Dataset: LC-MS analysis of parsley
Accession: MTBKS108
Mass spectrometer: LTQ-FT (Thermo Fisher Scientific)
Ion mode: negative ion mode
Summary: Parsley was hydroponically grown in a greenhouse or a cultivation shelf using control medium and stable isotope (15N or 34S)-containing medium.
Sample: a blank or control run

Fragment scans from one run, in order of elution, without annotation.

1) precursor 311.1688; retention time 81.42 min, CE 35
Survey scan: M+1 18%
182.9586   1.00, 293.2809   0.32, 184.0287   0.11, 247.2147   0.10, 267.1954   0.08, 196.9809   0.05, 269.3087   0.05, 170.0944   0.05, 283.3519   0.04, 290.9501   0.04, 279.2491   0.03, 212.1178   0.03, 239.2376   0.03, 224.9959   0.03

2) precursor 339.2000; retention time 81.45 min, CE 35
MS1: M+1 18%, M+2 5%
182.9845   1.00, 197.0031   0.08, 184.0867   0.07, 321.3336   0.07, 170.0677   0.06, 275.2653   0.05, 239.1093   0.05, 225.1659   0.04, 198.1177   0.04, 295.2939   0.02

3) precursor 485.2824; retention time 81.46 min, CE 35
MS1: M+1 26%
471.3735   1.00, 472.3904   0.47, 423.3895   0.38, 430.3887   0.27, 431.3003   0.23, 470.3716   0.19, 281.2102   0.16, 282.3212   0.15, 429.3641   0.13, 422.3240   0.11, 280.0657   0.09, 469.4429   0.08, 387.3244   0.05, 424.4252   0.05

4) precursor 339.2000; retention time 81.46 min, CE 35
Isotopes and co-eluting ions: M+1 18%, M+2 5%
182.9813   1.00, 184.0462   0.25, 185.0305   0.10, 197.0918   0.07, 322.3381   0.06, 170.0716   0.06, 239.1936   0.05, 276.3414   0.04, 275.3253   0.04, 225.0765   0.04, 198.0223   0.03, 321.1646   0.03, 211.0403   0.02

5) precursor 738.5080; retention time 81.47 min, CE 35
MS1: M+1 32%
279.3336   1.00, 718.7680   0.18, 630.7697   0.12, 720.7466   0.10, 458.4948   0.08, 691.5680   0.07, 476.3254   0.06, 402.2430   0.06, 675.4415   0.05, 702.2654   0.05, 569.3138   0.04, 685.7912   0.04, 443.3751   0.03, 398.3646   0.03

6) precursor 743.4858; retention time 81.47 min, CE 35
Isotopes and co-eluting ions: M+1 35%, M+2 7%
681.0613   1.00, 508.3895   0.32, 509.4332   0.23, 507.2668   0.18, 725.0605   0.06, 279.3157   0.05, 700.4304   0.03, 280.2736   0.03, 485.2424   0.03, 699.2922   0.03, 683.2962   0.03

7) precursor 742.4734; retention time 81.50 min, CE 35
505.2664   1.00, 506.2851   0.52, 277.3095   0.12, 412.2791   0.05, 699.0609   0.04, 413.2291   0.03, 724.2938   0.02, 658.1500   0.02

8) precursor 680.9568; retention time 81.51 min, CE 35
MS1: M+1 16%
662.5181   1.00, 281.0716   0.60, 481.1544   0.38, 331.0347   0.37, 380.7493   0.34, 612.0716   0.27, 640.6871   0.24, 299.2914   0.23, 218.8970   0.21, 531.0825   0.20, 642.3295   0.19, 431.0822   0.18, 671.7381   0.16, 336.1212   0.16

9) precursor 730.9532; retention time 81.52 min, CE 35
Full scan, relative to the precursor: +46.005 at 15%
684.4178   1.00, 590.0638   0.60, 712.5474   0.48, 466.0907   0.42, 556.5237   0.35, 542.5432   0.34, 646.8737   0.30, 658.2852   0.28, 331.0503   0.27, 280.8486   0.26, 644.9442   0.24, 686.7394   0.23, 709.9630   0.20, 223.0882   0.19

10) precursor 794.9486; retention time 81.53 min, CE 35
731.0806   1.00, 748.4445   0.45, 774.9573   0.07, 705.3623   0.04, 521.6989   0.04, 435.4209   0.04, 751.2228   0.03, 726.1072   0.03, 538.6400   0.03

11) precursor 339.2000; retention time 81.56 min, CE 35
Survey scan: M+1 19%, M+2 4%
182.9816   1.00, 183.9961   0.28, 185.0306   0.10, 169.9963   0.09, 196.9843   0.07, 198.0249   0.05, 239.1462   0.05, 225.1496   0.04, 321.1996   0.03, 322.1481   0.03, 275.1124   0.03, 199.1323   0.02, 253.1917   0.02

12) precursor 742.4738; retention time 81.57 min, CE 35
505.3095   1.00, 506.3904   0.41, 277.2614   0.18, 412.3080   0.07, 278.3162   0.05, 253.2621   0.03, 724.5414   0.03, 487.5906   0.03, 718.9050   0.02

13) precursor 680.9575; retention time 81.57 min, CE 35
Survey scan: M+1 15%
662.7589   1.00, 634.4904   0.70, 612.2781   0.55, 663.5278   0.47, 281.0960   0.44, 279.3408   0.43, 621.9908   0.32, 330.8351   0.32, 311.1419   0.31, 409.2916   0.24, 528.9665   0.23, 636.4207   0.22, 438.9815   0.22, 642.1680   0.20

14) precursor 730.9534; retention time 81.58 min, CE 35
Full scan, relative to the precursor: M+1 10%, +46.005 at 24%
685.5818   1.00, 331.0192   0.55, 622.9483   0.50, 566.8535   0.48, 586.3088   0.41, 593.7910   0.39, 588.0654   0.37, 268.9965   0.33, 631.5092   0.32, 531.0312   0.32, 280.9511   0.29, 711.1561   0.24, 666.4187   0.24, 454.2759   0.24

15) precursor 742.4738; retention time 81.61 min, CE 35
505.2781   1.00, 506.3700   0.38, 277.2634   0.10, 412.2128   0.07, 724.4398   0.04, 488.2493   0.02, 486.4193   0.02, 278.3373   0.02

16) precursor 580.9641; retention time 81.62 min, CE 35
563.6483   1.00, 381.1437   0.75, 560.4113   0.58, 536.8958   0.36, 522.7452   0.33, 449.5490   0.33, 330.9390   0.28, 534.2067   0.25, 519.4242   0.25, 561.1600   0.24, 447.3077   0.24, 497.2180   0.23, 430.9672   0.23, 281.0266   0.23

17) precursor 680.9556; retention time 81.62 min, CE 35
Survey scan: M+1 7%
431.1506   1.00, 281.0702   0.96, 661.0073   0.95, 381.0469   0.90, 480.8986   0.79, 663.3880   0.72, 651.9265   0.67, 251.2616   0.62, 634.0811   0.61, 432.4926   0.54, 662.1745   0.47, 419.1641   0.41, 612.2247   0.39, 621.1647   0.32

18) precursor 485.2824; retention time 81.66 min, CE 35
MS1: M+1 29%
469.3238   1.00, 470.2995   0.61, 421.4408   0.53, 280.1723   0.46, 429.2597   0.39, 428.3373   0.21, 471.3581   0.10, 422.5066   0.09, 427.5053   0.09, 413.2418   0.07, 430.2819   0.07, 455.3094   0.07, 281.2521   0.04, 467.2559   0.04

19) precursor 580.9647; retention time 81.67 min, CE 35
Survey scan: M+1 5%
381.0901   1.00, 280.8842   0.99, 562.7678   0.70, 519.6266   0.60, 169.1372   0.54, 483.5501   0.48, 561.6789   0.43, 537.0858   0.43, 331.0995   0.42, 533.9149   0.39, 563.5098   0.36, 551.8127   0.35, 457.4191   0.30, 319.0730   0.27

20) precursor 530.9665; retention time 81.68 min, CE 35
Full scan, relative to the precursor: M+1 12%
281.0721   1.00, 331.1271   0.43, 512.2398   0.36, 381.1140   0.31, 485.0898   0.26, 483.8775   0.24, 469.1058   0.23, 340.2881   0.21, 496.5753   0.20, 513.5874   0.19, 515.1995   0.16, 269.2817   0.16, 434.0970   0.15, 470.9866   0.14

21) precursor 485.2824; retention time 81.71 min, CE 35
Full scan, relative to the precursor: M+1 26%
469.3071   1.00, 470.3093   0.56, 421.3932   0.46, 280.1810   0.41, 429.2879   0.32, 428.2787   0.26, 471.2292   0.08, 430.2151   0.08, 455.3518   0.06, 413.2121   0.06, 281.1700   0.06, 427.2116   0.05, 386.2242   0.04, 467.4047   0.03

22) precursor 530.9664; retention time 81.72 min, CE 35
331.0341   1.00, 280.9552   0.79, 479.4786   0.32, 512.5885   0.30, 484.3843   0.29, 301.3069   0.28, 515.4382   0.27, 434.1625   0.27, 442.7029   0.26, 513.2059   0.26, 495.3788   0.25, 487.0886   0.23, 496.1194   0.23, 284.7361   0.21

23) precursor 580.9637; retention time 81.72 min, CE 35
562.6993   1.00, 281.1026   0.98, 331.1383   0.76, 537.4683   0.60, 536.8299   0.58, 484.1466   0.54, 563.5101   0.54, 400.4719   0.44, 516.9222   0.43, 541.3129   0.41, 545.4614   0.40, 544.3487   0.40, 535.1196   0.39, 561.0950   0.36

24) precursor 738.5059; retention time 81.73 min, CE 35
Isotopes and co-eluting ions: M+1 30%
279.2180   1.00, 631.1022   0.14, 476.3351   0.10, 458.4417   0.08, 719.3353   0.08, 721.0609   0.05, 691.2787   0.05, 694.5384   0.05, 654.8471   0.03, 598.2192   0.03, 669.6224   0.03, 670.7540   0.03, 565.5139   0.03, 566.6616   0.03

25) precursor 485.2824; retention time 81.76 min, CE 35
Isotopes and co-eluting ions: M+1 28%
469.3379   1.00, 470.3476   0.68, 280.1600   0.52, 421.3988   0.48, 429.2849   0.41, 428.3193   0.26, 471.3864   0.09, 422.5037   0.09, 430.3304   0.07, 281.1293   0.07, 413.3979   0.06, 455.2921   0.06, 427.3013   0.06, 386.1897   0.05

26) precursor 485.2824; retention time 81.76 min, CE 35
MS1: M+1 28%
470.4107   1.00, 469.2973   0.86, 280.1746   0.49, 429.2549   0.43, 421.3673   0.39, 422.4468   0.30, 428.3052   0.27, 471.3425   0.27, 430.2981   0.19, 281.2080   0.14, 413.2456   0.06, 427.3294   0.05, 414.2717   0.05, 386.2934   0.05

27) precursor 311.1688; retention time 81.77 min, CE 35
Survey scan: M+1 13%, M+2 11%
182.9214   1.00, 293.2767   0.28, 184.0417   0.13, 267.1120   0.11, 198.0977   0.07, 239.0508   0.06, 197.1354   0.05, 247.2572   0.05, 212.0753   0.04, 253.0847   0.04, 251.2113   0.03, 265.2314   0.03, 237.2984   0.03, 279.1178   0.03

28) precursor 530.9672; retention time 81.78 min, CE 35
331.1170   1.00, 494.3707   0.85, 281.1227   0.60, 457.2451   0.48, 512.4487   0.45, 496.4101   0.39, 513.3107   0.37, 269.0286   0.37, 444.9702   0.26, 428.1138   0.25, 492.2341   0.24, 227.2327   0.24, 487.1194   0.24, 427.0333   0.21

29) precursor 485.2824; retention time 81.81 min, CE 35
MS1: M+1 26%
470.3280   1.00, 469.2935   0.46, 471.3416   0.41, 280.1446   0.39, 422.3944   0.39, 429.3130   0.36, 430.3033   0.25, 281.1780   0.22, 421.3408   0.22, 428.2462   0.19, 468.6519   0.05, 413.1576   0.05, 414.2803   0.05, 456.3446   0.04

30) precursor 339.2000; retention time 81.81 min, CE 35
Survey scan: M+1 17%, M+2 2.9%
182.9876   1.00, 321.2491   0.08, 197.0136   0.07, 184.0867   0.07, 170.0422   0.07, 275.2775   0.06, 239.0719   0.05, 225.1153   0.03, 198.0814   0.03, 240.1211   0.03

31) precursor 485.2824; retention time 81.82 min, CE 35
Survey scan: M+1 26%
471.3512   1.00, 472.3769   0.53, 423.4527   0.36, 431.4076   0.24, 430.2378   0.20, 470.4493   0.19, 281.2360   0.18, 282.1836   0.16, 429.2839   0.12, 457.3866   0.11, 280.1191   0.09, 415.3244   0.07, 469.2796   0.06, 424.5083   0.05

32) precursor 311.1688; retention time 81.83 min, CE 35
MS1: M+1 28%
182.9486   1.00, 293.3569   0.34, 184.0000   0.11, 267.1648   0.10, 239.1077   0.07, 247.2166   0.06, 169.9959   0.05, 196.9231   0.04, 198.0792   0.03, 212.0934   0.03, 171.1436   0.03, 249.2431   0.02, 243.1343   0.02, 225.1984   0.02

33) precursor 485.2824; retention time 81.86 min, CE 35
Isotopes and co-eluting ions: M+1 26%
470.3156   1.00, 469.3333   0.86, 280.1814   0.48, 429.2928   0.44, 421.4218   0.38, 422.4090   0.32, 471.2933   0.30, 428.2990   0.23, 430.3021   0.21, 281.2205   0.14, 455.3899   0.06, 413.2421   0.06, 427.4738   0.06, 456.3302   0.04

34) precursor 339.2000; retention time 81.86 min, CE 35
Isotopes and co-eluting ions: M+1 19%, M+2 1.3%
182.9640   1.00, 184.0922   0.07, 321.3375   0.07, 196.9699   0.06, 169.9635   0.06, 275.1683   0.05, 239.1382   0.04, 225.1149   0.03, 295.2440   0.02

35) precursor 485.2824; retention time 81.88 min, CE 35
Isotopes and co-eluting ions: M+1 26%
471.3478   1.00, 472.4266   0.55, 423.4458   0.44, 470.5356   0.35, 431.3821   0.31, 430.2819   0.29, 281.2341   0.28, 280.1535   0.18, 469.3389   0.16, 282.2775   0.15, 429.2411   0.13, 415.3049   0.09, 457.2561   0.07, 424.4780   0.07

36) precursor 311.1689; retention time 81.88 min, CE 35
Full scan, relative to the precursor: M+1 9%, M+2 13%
183.0163   1.00, 293.3076   0.28, 247.1592   0.15, 184.0211   0.13, 267.2751   0.12, 170.0260   0.06, 249.0051   0.05, 197.0536   0.05, 239.1621   0.05, 283.1649   0.04, 198.0538   0.04, 269.2612   0.03, 211.9784   0.03, 265.1097   0.02

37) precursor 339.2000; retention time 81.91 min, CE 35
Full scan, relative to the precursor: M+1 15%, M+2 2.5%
182.9558   1.00, 183.9640   0.08, 197.0287   0.07, 170.0063   0.07, 321.3516   0.06, 275.3265   0.05, 239.0717   0.04, 225.1076   0.03, 198.0047   0.02, 240.1172   0.02, 295.3184   0.02

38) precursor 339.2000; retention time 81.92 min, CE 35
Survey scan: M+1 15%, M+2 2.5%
182.9534   1.00, 184.0516   0.30, 185.0688   0.09, 170.0237   0.07, 196.9855   0.06, 321.3158   0.06, 322.3516   0.05, 276.2788   0.04, 225.0747   0.03, 198.0885   0.03, 240.0405   0.03, 239.1463   0.02, 226.1761   0.02, 254.1525   0.02

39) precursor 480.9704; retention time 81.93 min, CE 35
463.3370   1.00, 437.4821   0.96, 281.1501   0.81, 219.1358   0.50, 436.4444   0.45, 462.3883   0.44, 435.7525   0.39, 331.1398   0.33, 245.1277   0.25, 419.3789   0.20, 461.2025   0.19, 333.2771   0.18, 168.9234   0.18, 431.5237   0.17

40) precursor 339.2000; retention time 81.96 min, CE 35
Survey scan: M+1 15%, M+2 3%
182.9477   1.00, 183.9841   0.29, 185.0443   0.09, 170.0663   0.07, 275.3006   0.06, 321.3046   0.05, 197.1051   0.05, 198.2004   0.05, 276.3385   0.04, 239.2431   0.04, 322.2635   0.04, 225.0332   0.03

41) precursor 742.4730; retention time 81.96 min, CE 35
505.3199   1.00, 506.3036   0.53, 277.3138   0.09, 412.3795   0.05, 487.4429   0.03, 253.1878   0.03, 715.0193   0.03, 571.7239   0.02

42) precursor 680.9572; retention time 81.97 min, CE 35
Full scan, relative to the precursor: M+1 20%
663.3608   1.00, 381.1448   0.87, 281.0472   0.82, 612.3675   0.62, 620.8337   0.54, 666.4863   0.53, 599.2751   0.45, 431.1201   0.42, 527.4977   0.39, 279.3187   0.32, 420.3027   0.31, 462.5432   0.31, 537.3985   0.30, 593.3948   0.30

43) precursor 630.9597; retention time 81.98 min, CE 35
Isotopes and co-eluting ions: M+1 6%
485.4260   1.00, 586.3293   0.70, 587.1380   0.58, 584.1843   0.52, 612.5934   0.36, 585.2745   0.31, 269.1460   0.27, 483.2106   0.23, 543.6821   0.20, 369.1242   0.19, 318.9473   0.19, 568.7368   0.17, 381.9529   0.17, 281.0809   0.17

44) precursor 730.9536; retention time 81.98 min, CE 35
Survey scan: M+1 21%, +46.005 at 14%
701.1296   1.00, 710.9401   0.98, 381.1100   0.90, 694.0762   0.79, 400.1770   0.67, 713.2460   0.65, 712.3813   0.61, 695.7950   0.58, 474.1432   0.55, 673.4836   0.54, 662.7281   0.43, 529.1488   0.41, 668.1819   0.41, 522.3388   0.40

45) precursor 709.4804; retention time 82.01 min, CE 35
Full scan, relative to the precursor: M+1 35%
279.2501   1.00, 447.2548   0.09, 448.3471   0.07, 692.4160   0.04, 681.2711   0.02, 676.4318   0.02

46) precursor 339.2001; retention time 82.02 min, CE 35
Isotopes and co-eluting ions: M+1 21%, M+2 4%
182.9397   1.00, 184.0688   0.28, 185.0090   0.09, 170.0113   0.05, 197.0872   0.05, 198.0697   0.05, 225.0846   0.05, 239.2207   0.05, 275.2973   0.04, 276.3421   0.04, 322.2688   0.04, 226.1155   0.03, 321.3235   0.02, 240.2040   0.02

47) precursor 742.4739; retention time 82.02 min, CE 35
505.2557   1.00, 506.3181   0.55, 277.2642   0.08, 412.2925   0.04, 696.0873   0.03, 413.1747   0.03, 649.5395   0.02, 724.6387   0.02

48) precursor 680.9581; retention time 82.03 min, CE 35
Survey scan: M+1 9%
331.1177   1.00, 640.9744   0.70, 280.8945   0.67, 663.4023   0.60, 584.9446   0.52, 492.4610   0.44, 544.1236   0.43, 662.3063   0.37, 637.5185   0.37, 653.6921   0.36, 634.3559   0.35, 591.0310   0.35, 649.0285   0.28, 644.1567   0.26

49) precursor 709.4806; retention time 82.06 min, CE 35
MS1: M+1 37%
279.3181   1.00, 447.2738   0.10, 448.2787   0.05, 277.3223   0.03, 642.8594   0.03, 278.2034   0.02

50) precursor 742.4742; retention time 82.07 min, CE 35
505.2430   1.00, 506.3180   0.40, 277.3250   0.07, 412.4332   0.05, 253.1952   0.04, 413.2091   0.04, 724.1614   0.03

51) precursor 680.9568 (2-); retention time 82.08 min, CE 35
635.6074   1.00, 280.8857   0.98, 662.2756   0.94, 381.1852   0.73, 620.4590   0.70, 634.2697   0.65, 644.4277   0.50, 307.1032   0.45, 476.4191   0.43, 279.3583   0.42, 534.8138   0.41, 661.1719   0.41, 481.2679   0.34, 368.7990   0.34

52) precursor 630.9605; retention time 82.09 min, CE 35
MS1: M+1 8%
485.4063   1.00, 586.3110   0.51, 587.2964   0.45, 603.2988   0.36, 584.1954   0.27, 381.3815   0.20, 572.5785   0.19, 279.3480   0.17, 500.3591   0.17, 613.0660   0.16, 612.2100   0.14, 536.7072   0.14, 431.1298   0.13, 331.0433   0.12

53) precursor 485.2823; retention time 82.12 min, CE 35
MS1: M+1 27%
469.3172   1.00, 470.3140   0.68, 421.3657   0.50, 280.1893   0.45, 429.3128   0.35, 428.2839   0.23, 422.4495   0.15, 471.3845   0.10, 413.3537   0.07, 455.3201   0.07, 430.2845   0.06, 281.2537   0.06, 427.2357   0.05, 386.2805   0.04

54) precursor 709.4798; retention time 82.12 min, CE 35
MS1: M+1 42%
279.2864   1.00, 280.3220   0.37, 447.3268   0.12, 448.4467   0.03, 281.3015   0.03, 692.2010   0.03, 691.1055   0.03, 619.3421   0.02, 664.6702   0.02

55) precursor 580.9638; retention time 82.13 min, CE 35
562.4838   1.00, 536.7803   0.91, 280.9953   0.91, 563.4933   0.82, 331.1655   0.54, 534.9478   0.49, 381.0866   0.40, 252.0111   0.33, 521.1015   0.31, 512.3366   0.25, 319.2015   0.24, 339.3567   0.23, 431.0289   0.20, 519.0925   0.19

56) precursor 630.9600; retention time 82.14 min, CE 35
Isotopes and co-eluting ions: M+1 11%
595.0859   1.00, 485.2166   0.97, 431.0936   0.96, 586.9800   0.90, 584.8696   0.87, 331.0795   0.72, 584.1222   0.64, 435.4603   0.50, 571.5620   0.50, 613.3566   0.48, 585.6732   0.48, 381.1379   0.47, 551.0978   0.46, 587.6970   0.46

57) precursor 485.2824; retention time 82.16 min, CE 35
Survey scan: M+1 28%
469.3174   1.00, 470.3315   0.63, 280.1823   0.44, 421.3971   0.44, 429.3127   0.32, 428.3881   0.28, 422.5011   0.11, 427.2906   0.09, 471.2959   0.08, 455.3363   0.07, 413.2623   0.07, 430.2396   0.06, 281.2397   0.05, 386.2245   0.05

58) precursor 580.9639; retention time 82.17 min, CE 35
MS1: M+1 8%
280.9772   1.00, 562.3430   0.72, 331.1440   0.48, 563.4810   0.34, 218.9992   0.34, 319.1524   0.27, 538.7148   0.26, 378.2382   0.21, 537.2705   0.20, 493.6865   0.20, 536.4718   0.20, 561.2260   0.19, 381.1993   0.19, 507.5839   0.18

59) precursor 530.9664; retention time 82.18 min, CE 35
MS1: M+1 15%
280.9612   1.00, 331.1450   0.56, 494.3467   0.51, 512.5930   0.41, 219.0698   0.39, 187.1439   0.38, 298.9400   0.31, 466.1608   0.26, 268.9919   0.25, 487.3781   0.25, 507.9080   0.19, 513.2610   0.16, 444.1949   0.16, 486.1942   0.16

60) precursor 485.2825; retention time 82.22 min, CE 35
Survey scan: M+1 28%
469.3344   1.00, 470.3340   0.59, 280.1474   0.48, 421.4141   0.46, 429.2926   0.36, 428.3822   0.28, 422.3955   0.11, 430.3716   0.07, 413.3566   0.07, 455.3517   0.07, 471.4302   0.06, 427.2733   0.06, 281.2024   0.05, 386.3132   0.03
